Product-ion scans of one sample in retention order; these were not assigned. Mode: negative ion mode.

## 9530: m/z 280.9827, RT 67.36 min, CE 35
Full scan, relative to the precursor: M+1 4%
98.088 (5), 129.031 (25), 131.123 (7), 162.883 (7), 189.087 (16), 192.874 (32), 205.110 (7), 209.100 (8), 220.013 (5), 227.195 (10), 235.088 (73), 235.974 (6), 237.180 (51), 252.147 (10), 253.240 (23), 258.925 (33), 263.116 (100), 265.094 (86)

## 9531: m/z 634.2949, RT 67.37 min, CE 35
180.117 (2), 181.057 (3), 212.037 (6), 256.186 (20), 257.096 (2), 273.101 (4), 274.119 (100), 275.083 (11), 275.945 (4), 308.085 (3), 359.338 (24), 504.234 (2)

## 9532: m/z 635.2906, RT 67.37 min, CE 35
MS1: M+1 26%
181.050 (3), 213.054 (5), 257.028 (24), 258.165 (9), 259.216 (3), 275.074 (100), 276.119 (44), 277.146 (11), 359.258 (6), 360.354 (16), 361.401 (9), 465.346 (3), 618.210 (2)

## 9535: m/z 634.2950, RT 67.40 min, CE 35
180.077 (2), 212.203 (5), 256.039 (26), 257.162 (3), 273.126 (7), 274.147 (100), 275.157 (13), 308.103 (2), 357.312 (3), 358.349 (3), 359.254 (26), 504.297 (2), 603.386 (3)

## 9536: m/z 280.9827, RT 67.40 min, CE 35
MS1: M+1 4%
83.084 (10), 109.990 (5), 113.103 (5), 118.990 (9), 131.008 (14), 162.179 (6), 168.180 (5), 175.110 (8), 186.974 (14), 193.147 (11), 234.950 (34), 237.085 (34), 245.241 (3), 253.211 (6), 260.880 (5), 263.024 (100), 265.132 (43), 277.184 (8)

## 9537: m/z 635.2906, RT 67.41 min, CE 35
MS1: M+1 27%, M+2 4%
181.072 (4), 213.093 (5), 214.170 (3), 257.093 (25), 258.092 (10), 275.068 (100), 276.080 (40), 277.173 (13), 309.086 (2), 359.411 (10), 360.320 (16), 361.315 (12), 505.571 (2), 618.118 (3)

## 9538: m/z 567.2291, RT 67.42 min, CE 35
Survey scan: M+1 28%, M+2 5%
274.915 (42), 276.747 (18), 306.952 (43), 309.190 (59), 324.668 (11), 340.979 (13), 359.233 (16), 413.672 (19), 451.436 (13), 471.446 (77), 481.900 (16), 487.571 (14), 489.265 (34), 503.362 (35), 522.815 (33), 537.046 (12), 546.965 (19), 549.274 (100)

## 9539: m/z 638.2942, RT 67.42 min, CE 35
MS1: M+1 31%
181.043 (5), 183.131 (3), 257.125 (38), 257.997 (13), 259.251 (9), 275.069 (100), 276.103 (67), 277.117 (32), 278.220 (9), 309.077 (4), 359.430 (4), 360.409 (17), 361.367 (20), 362.344 (9), 465.336 (8), 541.814 (6), 592.235 (3), 594.194 (4)

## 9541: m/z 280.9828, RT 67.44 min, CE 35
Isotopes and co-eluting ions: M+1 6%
96.964 (10), 103.069 (11), 130.915 (26), 148.008 (8), 175.016 (8), 183.197 (25), 200.991 (8), 207.242 (6), 211.169 (9), 218.956 (30), 221.270 (9), 223.193 (32), 234.935 (54), 236.194 (23), 237.094 (96), 249.063 (9), 263.131 (100), 265.023 (50)

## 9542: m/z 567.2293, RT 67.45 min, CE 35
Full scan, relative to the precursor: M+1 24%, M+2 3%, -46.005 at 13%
289.022 (12), 306.849 (12), 308.973 (100), 313.145 (15), 345.020 (23), 428.387 (15), 447.380 (14), 453.252 (21), 470.514 (56), 481.232 (12), 483.133 (15), 507.381 (34), 510.842 (19), 521.409 (13), 523.348 (47), 530.236 (14), 549.561 (12), 558.484 (24)

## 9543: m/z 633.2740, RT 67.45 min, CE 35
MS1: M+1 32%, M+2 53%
254.812 (34), 272.974 (100), 275.248 (32), 345.850 (16), 366.830 (45), 489.405 (46), 560.550 (53), 572.159 (35), 587.423 (16), 589.326 (58), 599.325 (21), 601.470 (58), 614.808 (87)

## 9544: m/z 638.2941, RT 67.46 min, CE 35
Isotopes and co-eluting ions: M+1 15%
180.997 (9), 182.151 (3), 195.092 (3), 212.987 (13), 214.092 (4), 257.209 (22), 258.160 (16), 259.324 (5), 275.105 (100), 276.115 (69), 277.125 (30), 278.233 (8), 309.294 (5), 360.431 (5), 361.345 (12), 362.203 (17), 465.404 (3), 619.719 (3)

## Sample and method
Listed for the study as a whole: Petroselinum crispum, blank sample
Mass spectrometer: LTQ-FT (Thermo Fisher Scientific)
Run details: tissue: root; organism: Petroselinum crispum; cultivar: Paramount; treatment: cultivation shelf grown, 15N labeled
Data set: LC-MS analysis of parsley
Accession: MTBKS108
